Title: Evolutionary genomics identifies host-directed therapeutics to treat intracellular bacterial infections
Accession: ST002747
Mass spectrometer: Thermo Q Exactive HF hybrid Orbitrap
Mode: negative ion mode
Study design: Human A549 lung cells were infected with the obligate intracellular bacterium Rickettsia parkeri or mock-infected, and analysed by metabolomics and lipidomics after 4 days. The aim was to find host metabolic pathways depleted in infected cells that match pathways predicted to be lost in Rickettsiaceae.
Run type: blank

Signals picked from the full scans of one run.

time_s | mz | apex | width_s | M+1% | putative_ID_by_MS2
245 | 722.3157 | 3.6e5 | 2 | 34 |
247 | 311.2957 | 2.9e6 | 3 | 20 |
248 | 522.3229 | 2.1e6 | 3 | 35 |
248 | 519.3484 | 9.6e5 | 3 | 41 |
249 | 543.3599 | 1.2e6 | 3 | 39 |
249 | 505.3330 | 4.5e5 | 3 | 38 |
252 | 717.2488 | 3.6e5 | 3 | 35 |
252 | 580.2158 | 4.2e6 | 3 | 25 |
253 | 701.2538 | 3.9e5 | 3 | 32 |
254 | 757.3168 | 5.0e5 | 4 | 32 |
255 | 774.2778 | 1.6e6 | 4 | 34 |
258 | 773.3114 | 3.3e5 | 4 | 28 |
259 | 459.3273 | 1.5e6 | 3 | 38 |
259 | 522.3230 | 7.5e5 | 3 | 35 |
259 | 495.3040 | 4.1e5 | 3 | 36 |
259 | 646.3030 | 5.4e5 | 4 | 28 |
259 | 736.3317 | 4.3e5 | 3 | 43 |
262 | 546.3842 | 4.3e5 | 3 | - |
267 | 584.3000 | 3.3e5 | 3 | 29 |
267 | 754.2973 | 2.9e6 | 4 | 37 |
267 | 590.2565 | 4.7e5 | 3 | 27 |
269 | 828.5644 | 2.0e6 | 4 | 45 |
270 | 425.3640 | 3.9e5 | 10 | 32 |
272 | 753.5429 | 9.8e5 | 4 | 43 |
274 | 754.2972 | 2.8e6 | 4 | 32 |
274 | 534.3030 | 6.1e5 | 3 | 28 |
277 | 367.2440 | 7.4e5 | 6 | 20 |
277 | 657.2272 | 4.5e5 | 3 | - |
277 | 798.5061 | 3.1e5 | 4 | 43 |
278 | 463.3283 | 2.2e6 | 6 | 39 |
278 | 822.5511 | 1.8e6 | 4 | 47 |
278 | 449.3126 | 1.3e6 | 4 | 27 |
278 | 265.1480 | 1.1e6 | 5 | 11 |
278 | 466.3027 | 5.7e5 | 8 | 39 |
278 | 808.5355 | 5.6e5 | 4 | 61 |
278 | 481.3308 | 5.6e5 | 5 | 29 |
278 | 586.3277 | 4.0e5 | 4 | 35 |
278 | 740.5479 | 2.9e7 | 4 | 41 |
278 | 739.5415 | 2.0e6 | 4 | - |
278 | 675.3907 | 9.6e5 | 5 | 34 |
278 | 825.5258 | 5.9e5 | 4 | 33 |
278 | 904.5546 | 5.5e5 | 4 | 60 |
278 | 890.5383 | 4.7e5 | 4 | 38 |
278 | 1482.0987 | 4.2e5 | 3 | 78 |
278 | 1082.2616 | 3.8e5 | 3 | 40 |
278 | 297.1529 | 3.6e5 | 5 | - |
278 | 294.1791 | 3.3e5 | 5 | - |
278 | 1504.0809 | 3.2e5 | 3 | 106 |
278 | 654.2526 | 5.2e5 | 3 | 33 |
278 | 232.9243 | 3.6e5 | 4 | - |
279 | 507.3738 | 3.5e5 | 4 | - |
279 | 301.7931 | 4.6e5 | 4 | - |
279 | 417.3376 | 9.5e5 | 3 | 37 |
282 | 854.2916 | 4.1e5 | 12 | - |
284 | 484.3059 | 3.1e5 | 4 | 36 |
284 | 754.2972 | 1.5e6 | 4 | 36 |
284 | 802.3093 | 1.4e6 | 4 | 36 |
285 | 745.2803 | 7.2e5 | 4 | 33 |
287 | 783.3325 | 6.2e5 | 5 | 33 |
287 | 785.3483 | 5.4e5 | 5 | 42 |
287 | 729.2853 | 5.2e5 | 3 | 31 |
287 | 608.2472 | 1.2e7 | 4 | 29 |
287 | 671.2433 | 4.6e5 | 3 | 31 |
289 | 339.3267 | 3.7e6 | 4 | 23 |
289 | 801.3426 | 3.2e5 | 7 | 37 |
290 | 885.5517 | 4.5e5 | 4 | 46 |
292 | 666.5111 | 6.1e5 | 8 | - |
294 | 674.3342 | 5.2e5 | 3 | 33 |
296 | 773.3120 | 3.4e5 | 3 | 43 |
302 | 761.5828 | 8.6e5 | 4 | 50 |
303 | 747.5675 | 5.4e5 | 4 | 58 |
304 | 618.2877 | 8.4e5 | 3 | 35 |
306 | 464.3305 | 4.6e5 | 6 | - |
306 | 472.2403 | 3.1e5 | 4 | - |
307 | 449.3126 | 8.5e5 | 5 | 34 |
308 | 491.3597 | 4.1e6 | 6 | 38 |
308 | 463.3285 | 1.4e6 | 6 | - |
308 | 864.6424 | 8.0e5 | 4 | - |
308 | 878.6584 | 7.7e5 | 4 | 56 |
308 | 772.6104 | 3.6e5 | 4 | 44 |
308 | 692.3248 | 3.4e5 | 4 | 40 |
308 | 505.3756 | 6.3e6 | 6 | 38 |
308 | 293.1759 | 2.3e6 | 6 | 19 |
308 | 757.3166 | 5.1e5 | 3 | 34 |
308 | 344.1355 | 4.3e5 | 5 | - |
308 | 236.1051 | 3.7e5 | 6 | - |
308 | 695.2992 | 3.5e5 | 4 | - |
308 | 779.6395 | 3.3e5 | 4 | 44 |
308 | 678.3092 | 3.1e5 | 3 | - |
309 | 796.6549 | 5.0e6 | 5 | 46 |
309 | 782.6392 | 3.2e6 | 4 | 49 |
309 | 799.6290 | 6.6e5 | 4 | 44 |
309 | 358.1512 | 4.9e5 | 6 | - |
309 | 453.3953 | 3.1e5 | 9 | 39 |
309 | 722.6112 | 3.1e5 | 5 | 52 |
309 | 865.6457 | 3.5e5 | 5 | 40 |
309 | 773.3114 | 5.0e5 | 4 | 38 |
311 | 353.3426 | 3.5e5 | 13 | - |
315 | 508.3498 | 2.2e6 | 20 | 38 |
315 | 887.5676 | 1.5e6 | 4 | 51 | PI 38:3, C47H85O13P [M-H]-
